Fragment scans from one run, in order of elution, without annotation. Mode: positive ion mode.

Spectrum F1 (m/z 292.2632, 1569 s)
[
219.127 : 100%
232.134 : 3%
234.092 : 3%
246.062 : 7%
247.049 : 4%
248.178 : 7%
249.066 : 5%
264.135 : 8%
265.106 : 4%
274.081 : 28%
275.106 : 12%
]

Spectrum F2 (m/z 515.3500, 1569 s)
[
287.226 : 36%
387.309 : 8%
427.021 : 9%
446.662 : 10%
447.248 : 12%
455.340 : 12%
457.266 : 11%
469.089 : 21%
471.297 : 11%
472.251 : 21%
479.256 : 16%
484.043 : 9%
497.163 : 100%
498.210 : 23%
]

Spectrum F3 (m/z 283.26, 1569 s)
[
149.058 : 8%
163.078 : 7%
201.106 : 7%
219.145 : 22%
223.101 : 18%
237.201 : 48%
238.986 : 9%
240.195 : 10%
241.139 : 19%
247.238 : 12%
255.134 : 17%
256.210 : 8%
265.100 : 100%
266.063 : 23%
]

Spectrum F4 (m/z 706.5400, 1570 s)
[
267.967 : 16%
410.353 : 26%
537.040 : 21%
539.406 : 14%
578.586 : 18%
601.059 : 14%
619.085 : 20%
660.615 : 14%
662.340 : 20%
670.297 : 20%
678.248 : 56%
683.254 : 31%
688.160 : 100%
689.454 : 20%
]

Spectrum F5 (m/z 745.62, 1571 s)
[
533.179 : 46%
604.493 : 53%
659.368 : 46%
664.742 : 52%
699.008 : 100%
700.040 : 51%
701.463 : 52%
702.249 : 76%
703.497 : 52%
709.284 : 58%
710.110 : 64%
726.940 : 65%
727.511 : 100%
728.101 : 73%
]

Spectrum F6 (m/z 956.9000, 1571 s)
[
420.263 : 59%
469.051 : 57%
475.271 : 47%
488.079 : 44%
529.199 : 52%
594.160 : 43%
602.208 : 65%
702.921 : 82%
728.450 : 83%
769.859 : 100%
874.322 : 59%
908.285 : 71%
910.742 : 51%
939.235 : 45%
]

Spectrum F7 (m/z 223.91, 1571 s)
[
152.012 : 13%
163.979 : 29%
165.002 : 24%
167.991 : 13%
177.025 : 19%
178.112 : 20%
179.085 : 14%
181.149 : 23%
182.025 : 14%
182.879 : 77%
195.131 : 16%
205.050 : 100%
206.075 : 70%
206.980 : 30%
]

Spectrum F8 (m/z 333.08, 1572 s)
[
262.167 : 7%
271.072 : 13%
273.083 : 26%
274.220 : 7%
287.206 : 31%
288.024 : 8%
289.228 : 25%
291.232 : 11%
297.073 : 13%
301.109 : 7%
305.121 : 13%
314.133 : 36%
315.116 : 100%
316.124 : 17%
]

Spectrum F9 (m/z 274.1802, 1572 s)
[
200.161 : 8%
214.146 : 15%
215.185 : 15%
216.057 : 13%
226.906 : 8%
228.255 : 25%
230.161 : 9%
231.038 : 11%
232.096 : 11%
246.113 : 31%
256.053 : 100%
257.074 : 22%
259.098 : 7%
259.967 : 9%
]

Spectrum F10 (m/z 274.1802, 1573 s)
[
201.159 : 7%
215.183 : 11%
216.059 : 8%
229.178 : 17%
229.964 : 10%
231.120 : 13%
233.077 : 9%
238.989 : 9%
243.241 : 7%
244.195 : 8%
245.131 : 14%
247.161 : 19%
257.089 : 100%
258.116 : 31%
]

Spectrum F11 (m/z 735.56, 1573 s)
[
369.998 : 52%
471.186 : 41%
503.270 : 74%
503.771 : 46%
578.463 : 39%
589.078 : 100%
652.964 : 59%
688.818 : 38%
689.374 : 40%
691.600 : 47%
696.812 : 48%
702.466 : 39%
717.345 : 49%
718.149 : 98%
]

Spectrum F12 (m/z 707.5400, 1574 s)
[
303.109 : 29%
421.156 : 27%
422.094 : 29%
608.512 : 27%
618.445 : 35%
647.326 : 35%
661.254 : 69%
662.180 : 39%
663.288 : 53%
671.124 : 33%
672.250 : 47%
689.266 : 100%
689.822 : 39%
690.402 : 53%
]

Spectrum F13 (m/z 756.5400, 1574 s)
[
305.366 : 16%
413.351 : 22%
425.132 : 14%
430.259 : 14%
479.056 : 15%
533.986 : 16%
552.320 : 13%
684.128 : 18%
696.481 : 19%
697.472 : 100%
702.418 : 12%
719.954 : 12%
738.231 : 44%
739.090 : 50%
]

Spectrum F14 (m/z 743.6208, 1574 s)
[
271.073 : 16%
395.257 : 20%
410.506 : 32%
550.412 : 18%
599.233 : 20%
675.503 : 17%
683.169 : 19%
698.858 : 30%
700.379 : 42%
701.353 : 26%
707.988 : 19%
709.532 : 24%
726.469 : 100%
727.399 : 48%
]

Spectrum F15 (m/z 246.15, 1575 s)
[
186.141 : 18%
187.039 : 13%
188.112 : 16%
190.163 : 14%
200.059 : 21%
202.026 : 16%
203.151 : 21%
204.141 : 19%
205.164 : 13%
215.030 : 33%
217.911 : 30%
227.976 : 100%
228.952 : 19%
231.094 : 17%
]

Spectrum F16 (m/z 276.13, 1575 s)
[
186.218 : 9%
190.012 : 11%
205.117 : 11%
216.071 : 13%
217.189 : 12%
218.100 : 9%
230.124 : 14%
231.032 : 11%
232.012 : 18%
246.029 : 11%
248.227 : 13%
258.126 : 87%
259.098 : 22%
276.129 : 100%
]

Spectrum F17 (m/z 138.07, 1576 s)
[
82.027 : 12%
83.988 : 9%
93.922 : 11%
96.040 : 86%
96.898 : 45%
110.006 : 100%
111.101 : 12%
119.940 : 47%
121.063 : 13%
133.000 : 5%
]

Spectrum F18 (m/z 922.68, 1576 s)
[
348.354 : 47%
504.221 : 55%
548.068 : 60%
574.282 : 49%
611.222 : 43%
671.174 : 95%
754.412 : 52%
794.664 : 53%
796.573 : 47%
875.830 : 92%
876.643 : 92%
878.302 : 94%
903.824 : 89%
904.443 : 100%
]

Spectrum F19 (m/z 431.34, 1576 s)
[
143.191 : 3%
339.167 : 6%
363.271 : 7%
369.157 : 6%
371.046 : 5%
373.109 : 4%
385.031 : 8%
386.127 : 4%
387.130 : 10%
395.156 : 5%
396.290 : 5%
403.361 : 4%
413.212 : 100%
414.092 : 21%
]

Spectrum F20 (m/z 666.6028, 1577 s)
[
268.181 : 27%
316.214 : 36%
564.188 : 38%
585.088 : 26%
589.594 : 32%
602.455 : 38%
603.411 : 40%
608.971 : 27%
622.306 : 60%
623.345 : 100%
639.250 : 39%
647.833 : 46%
648.475 : 43%
649.065 : 30%
]

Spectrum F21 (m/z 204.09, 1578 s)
[
125.996 : 60%
138.006 : 12%
143.850 : 4%
148.097 : 3%
162.069 : 5%
167.951 : 35%
176.066 : 10%
185.981 : 100%
187.123 : 4%
189.146 : 6%
]

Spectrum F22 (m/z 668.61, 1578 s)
[
299.329 : 24%
403.142 : 25%
435.283 : 23%
490.376 : 27%
551.659 : 26%
604.426 : 23%
608.261 : 29%
610.150 : 28%
625.180 : 74%
629.568 : 36%
632.314 : 73%
641.061 : 23%
650.224 : 97%
651.368 : 100%
]

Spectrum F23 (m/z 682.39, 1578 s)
[
360.235 : 15%
420.446 : 17%
522.994 : 17%
601.880 : 17%
609.401 : 15%
621.520 : 14%
636.056 : 17%
638.378 : 23%
639.206 : 14%
640.524 : 23%
646.095 : 30%
663.411 : 49%
664.262 : 100%
665.311 : 18%
]

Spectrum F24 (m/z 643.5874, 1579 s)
[
454.210 : 26%
543.365 : 32%
569.111 : 49%
575.947 : 41%
581.235 : 43%
584.153 : 39%
599.136 : 76%
600.140 : 43%
607.260 : 36%
612.236 : 26%
615.448 : 33%
624.722 : 40%
625.240 : 100%
626.392 : 85%
]

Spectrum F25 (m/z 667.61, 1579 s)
[
347.074 : 19%
397.316 : 18%
471.422 : 26%
508.392 : 22%
546.313 : 24%
552.310 : 18%
567.193 : 20%
585.327 : 35%
604.361 : 22%
613.357 : 23%
623.295 : 49%
624.428 : 41%
649.041 : 100%
650.200 : 69%
]

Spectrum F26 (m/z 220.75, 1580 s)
[
162.023 : 15%
163.086 : 18%
175.041 : 24%
177.187 : 28%
178.091 : 28%
179.080 : 23%
180.052 : 11%
189.132 : 12%
192.060 : 27%
193.097 : 26%
202.051 : 100%
203.051 : 99%
204.043 : 44%
205.070 : 16%
]

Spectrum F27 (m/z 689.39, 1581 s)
[
361.160 : 16%
514.325 : 17%
574.161 : 16%
610.134 : 16%
615.094 : 23%
645.330 : 35%
646.296 : 20%
647.599 : 21%
653.349 : 18%
658.136 : 16%
670.714 : 44%
671.224 : 100%
671.854 : 18%
675.082 : 19%
]

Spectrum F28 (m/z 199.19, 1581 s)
[
68.956 : 9%
80.910 : 10%
81.898 : 9%
96.897 : 10%
108.024 : 12%
114.976 : 12%
152.986 : 17%
154.955 : 14%
156.975 : 10%
164.020 : 12%
167.039 : 9%
171.218 : 37%
181.046 : 100%
182.032 : 19%
]

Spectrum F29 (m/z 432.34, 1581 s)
[
368.033 : 8%
370.118 : 8%
372.113 : 7%
373.050 : 9%
386.112 : 15%
387.241 : 12%
388.144 : 24%
389.203 : 15%
391.160 : 39%
396.233 : 10%
404.283 : 13%
409.130 : 9%
414.225 : 100%
415.260 : 34%
]

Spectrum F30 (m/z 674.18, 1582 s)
[
211.210 : 12%
386.372 : 13%
506.149 : 11%
601.008 : 20%
610.358 : 14%
613.397 : 21%
627.564 : 12%
629.471 : 13%
630.241 : 36%
631.214 : 19%
631.794 : 11%
645.288 : 15%
655.448 : 68%
656.371 : 100%
]

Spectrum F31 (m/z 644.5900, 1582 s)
[
332.137 : 17%
385.346 : 24%
476.300 : 16%
484.897 : 27%
527.355 : 23%
557.301 : 15%
582.859 : 17%
601.305 : 27%
608.221 : 33%
609.159 : 27%
612.138 : 17%
616.404 : 31%
626.293 : 64%
627.320 : 100%
]

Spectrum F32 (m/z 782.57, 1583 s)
[
337.222 : 24%
368.237 : 19%
447.340 : 18%
456.232 : 21%
491.235 : 35%
498.075 : 23%
549.003 : 21%
626.962 : 30%
656.325 : 22%
705.186 : 30%
728.212 : 24%
735.505 : 23%
739.215 : 40%
764.260 : 100%
]

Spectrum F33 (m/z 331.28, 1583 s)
[
271.260 : 4%
272.141 : 6%
273.091 : 4%
285.241 : 8%
286.077 : 3%
287.114 : 6%
288.170 : 7%
289.212 : 4%
295.191 : 5%
303.145 : 4%
313.166 : 100%
314.248 : 11%
]

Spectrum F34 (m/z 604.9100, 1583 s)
[
341.336 : 22%
440.312 : 11%
501.169 : 17%
530.161 : 14%
542.853 : 15%
545.361 : 16%
560.386 : 21%
561.161 : 18%
568.517 : 11%
569.258 : 17%
573.971 : 12%
577.635 : 16%
585.994 : 47%
587.204 : 100%
]

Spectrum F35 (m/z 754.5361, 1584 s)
[
571.354 : 20%
636.403 : 3%
693.128 : 4%
695.313 : 100%
736.203 : 6%
]

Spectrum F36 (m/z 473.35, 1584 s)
[
386.144 : 4%
388.978 : 4%
393.288 : 4%
411.138 : 5%
413.357 : 99%
427.103 : 8%
429.147 : 20%
430.246 : 6%
431.157 : 100%
437.113 : 12%
445.181 : 6%
455.100 : 35%
456.075 : 14%
457.041 : 4%
]

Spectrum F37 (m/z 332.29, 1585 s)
[
232.148 : 7%
270.176 : 7%
271.250 : 9%
272.113 : 17%
274.184 : 6%
286.062 : 8%
287.026 : 14%
288.073 : 12%
289.049 : 13%
296.146 : 9%
303.351 : 6%
305.057 : 8%
314.169 : 100%
315.129 : 26%
]

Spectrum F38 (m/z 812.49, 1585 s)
[
399.109 : 8%
439.201 : 12%
446.457 : 11%
462.223 : 8%
481.076 : 14%
580.090 : 7%
602.012 : 7%
669.124 : 8%
684.387 : 9%
730.286 : 9%
754.536 : 100%
768.325 : 18%
776.544 : 7%
793.678 : 14%
]

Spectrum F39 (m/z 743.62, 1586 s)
[
361.301 : 16%
478.506 : 32%
550.201 : 19%
558.243 : 24%
646.950 : 25%
675.269 : 33%
685.197 : 36%
689.235 : 16%
697.353 : 22%
699.477 : 26%
700.441 : 18%
708.374 : 22%
725.179 : 100%
726.331 : 65%
]

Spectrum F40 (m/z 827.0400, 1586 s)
[
405.103 : 44%
477.052 : 23%
507.333 : 37%
544.796 : 38%
616.292 : 26%
685.491 : 30%
765.175 : 42%
767.229 : 52%
772.273 : 25%
782.410 : 98%
785.594 : 27%
791.241 : 21%
808.421 : 100%
809.280 : 100%
]

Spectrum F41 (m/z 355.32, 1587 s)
[
199.042 : 4%
295.168 : 17%
296.173 : 10%
297.073 : 5%
309.044 : 8%
310.134 : 6%
312.053 : 7%
313.120 : 96%
314.160 : 100%
327.161 : 7%
331.075 : 27%
332.093 : 36%
337.095 : 39%
338.155 : 22%
]

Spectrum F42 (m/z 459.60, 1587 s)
[
294.053 : 16%
358.279 : 13%
387.297 : 14%
400.168 : 14%
401.028 : 31%
413.159 : 24%
414.104 : 13%
415.296 : 50%
416.152 : 17%
418.163 : 13%
423.110 : 22%
424.293 : 16%
441.196 : 100%
442.218 : 85%
]

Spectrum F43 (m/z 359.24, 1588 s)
[
291.147 : 8%
300.128 : 9%
302.196 : 7%
313.158 : 13%
314.160 : 16%
315.217 : 24%
317.291 : 9%
318.148 : 8%
327.180 : 9%
331.260 : 11%
332.006 : 10%
340.258 : 11%
341.101 : 100%
342.202 : 31%
]

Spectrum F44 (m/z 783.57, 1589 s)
[
288.214 : 21%
425.198 : 19%
443.493 : 19%
460.783 : 26%
465.101 : 19%
525.129 : 19%
695.433 : 28%
710.596 : 18%
723.265 : 24%
725.353 : 27%
739.365 : 75%
746.877 : 22%
747.526 : 18%
765.165 : 100%
]

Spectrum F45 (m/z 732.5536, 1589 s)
[
316.051 : 35%
385.064 : 22%
386.926 : 29%
412.412 : 32%
441.910 : 33%
472.231 : 24%
476.316 : 74%
493.153 : 33%
496.310 : 55%
618.546 : 47%
628.638 : 32%
674.645 : 25%
686.415 : 29%
714.018 : 100%
]

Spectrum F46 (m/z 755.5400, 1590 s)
[
328.968 : 4%
431.178 : 7%
509.324 : 5%
550.493 : 6%
572.305 : 8%
572.880 : 5%
695.354 : 11%
696.287 : 100%
697.481 : 7%
709.060 : 6%
711.033 : 6%
719.271 : 7%
727.277 : 6%
737.328 : 21%
]

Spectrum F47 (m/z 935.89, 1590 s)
[
420.938 : 59%
441.239 : 78%
498.986 : 55%
572.148 : 100%
577.521 : 60%
589.220 : 60%
603.194 : 67%
619.295 : 58%
711.180 : 47%
887.191 : 49%
891.015 : 53%
910.659 : 64%
916.355 : 86%
917.739 : 53%
]

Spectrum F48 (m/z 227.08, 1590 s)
[
124.848 : 9%
155.105 : 14%
158.879 : 77%
167.217 : 9%
168.034 : 17%
181.096 : 9%
183.192 : 13%
184.145 : 23%
185.105 : 18%
198.135 : 14%
199.044 : 32%
209.160 : 100%
210.073 : 28%
212.053 : 12%
]

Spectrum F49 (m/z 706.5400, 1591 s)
[
252.843 : 22%
443.462 : 24%
509.253 : 47%
530.370 : 26%
548.334 : 27%
577.332 : 21%
632.662 : 30%
648.042 : 41%
648.632 : 26%
662.247 : 79%
663.268 : 33%
677.405 : 58%
688.108 : 100%
689.106 : 85%
]

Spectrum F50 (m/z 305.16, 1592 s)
[
232.056 : 8%
245.204 : 12%
246.244 : 13%
258.992 : 32%
260.233 : 10%
261.030 : 16%
262.177 : 9%
263.195 : 9%
276.120 : 8%
277.123 : 17%
286.172 : 14%
287.071 : 100%
288.223 : 23%
305.156 : 85%
]

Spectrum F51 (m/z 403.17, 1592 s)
[
342.317 : 7%
343.213 : 13%
344.291 : 7%
345.027 : 10%
349.335 : 7%
357.100 : 22%
358.173 : 7%
359.079 : 18%
362.074 : 7%
367.270 : 7%
375.166 : 13%
384.152 : 13%
385.143 : 100%
386.190 : 25%
]

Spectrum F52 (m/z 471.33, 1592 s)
[
311.219 : 7%
343.052 : 8%
371.336 : 8%
397.285 : 10%
425.327 : 15%
426.378 : 10%
427.190 : 18%
428.272 : 13%
430.037 : 18%
434.965 : 14%
444.322 : 12%
452.414 : 17%
453.165 : 100%
454.090 : 15%
]

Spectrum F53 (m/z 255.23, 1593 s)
[
157.010 : 5%
171.089 : 6%
185.025 : 6%
195.004 : 7%
196.073 : 5%
196.963 : 5%
212.196 : 6%
213.086 : 8%
214.155 : 6%
219.248 : 16%
227.153 : 9%
237.177 : 100%
238.101 : 13%
240.203 : 6%
]

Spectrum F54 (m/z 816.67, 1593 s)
[
404.174 : 29%
416.248 : 24%
464.195 : 30%
484.127 : 22%
517.017 : 30%
555.230 : 17%
631.830 : 39%
679.260 : 26%
680.389 : 33%
726.423 : 17%
754.178 : 30%
763.218 : 17%
798.186 : 100%
799.287 : 23%
]

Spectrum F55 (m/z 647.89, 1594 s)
[
344.937 : 12%
399.055 : 17%
416.993 : 15%
419.227 : 16%
441.204 : 19%
485.218 : 24%
525.031 : 13%
603.333 : 29%
604.270 : 19%
611.174 : 15%
612.137 : 30%
629.118 : 100%
630.137 : 58%
631.216 : 16%
]

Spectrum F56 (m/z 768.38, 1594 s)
[
293.047 : 13%
398.088 : 13%
410.666 : 25%
470.452 : 18%
502.592 : 15%
529.221 : 15%
641.248 : 34%
688.243 : 15%
708.348 : 25%
710.740 : 19%
722.679 : 15%
724.412 : 18%
732.515 : 19%
750.364 : 100%
]

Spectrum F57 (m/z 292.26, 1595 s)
[
219.217 : 100%
232.079 : 5%
233.156 : 6%
246.005 : 6%
247.199 : 6%
248.073 : 7%
249.115 : 3%
264.034 : 6%
265.198 : 4%
274.089 : 42%
275.134 : 18%
276.150 : 4%
]

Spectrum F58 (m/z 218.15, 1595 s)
[
125.865 : 25%
137.966 : 12%
157.961 : 12%
168.101 : 40%
172.156 : 11%
174.102 : 13%
175.209 : 13%
176.110 : 21%
177.004 : 43%
189.013 : 11%
190.080 : 34%
200.017 : 100%
201.075 : 36%
203.154 : 18%
]

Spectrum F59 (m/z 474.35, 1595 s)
[
357.295 : 12%
388.164 : 10%
412.355 : 10%
413.281 : 87%
414.286 : 89%
415.172 : 21%
429.180 : 21%
430.229 : 15%
431.085 : 100%
432.265 : 92%
438.186 : 16%
447.074 : 11%
456.165 : 96%
457.174 : 60%
]

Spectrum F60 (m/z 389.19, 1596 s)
[
217.175 : 8%
301.186 : 7%
327.157 : 10%
329.160 : 14%
331.153 : 8%
343.197 : 11%
344.055 : 9%
345.218 : 17%
346.154 : 8%
353.326 : 16%
361.337 : 8%
371.130 : 100%
371.980 : 25%
389.190 : 41%
]

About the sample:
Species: Spheciospongia vesparium
Acquired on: 7T LTQ FT Ultra, Thermo Fisher Scientific
Study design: Dissolved organic matter in reef seawater was profiled to test how sponge metabolism changes its composition. Seawater entering (inhalant) and exiting (exhalent) two Caribbean sponge species was compared with off reef seawater.
Sample: material: seawater dissolved organic matter extract; treatment: inhalant reef water; method: reverse phase LC, positive ESI, FT-ICR; setting: near-shore hard bottom reef
Project: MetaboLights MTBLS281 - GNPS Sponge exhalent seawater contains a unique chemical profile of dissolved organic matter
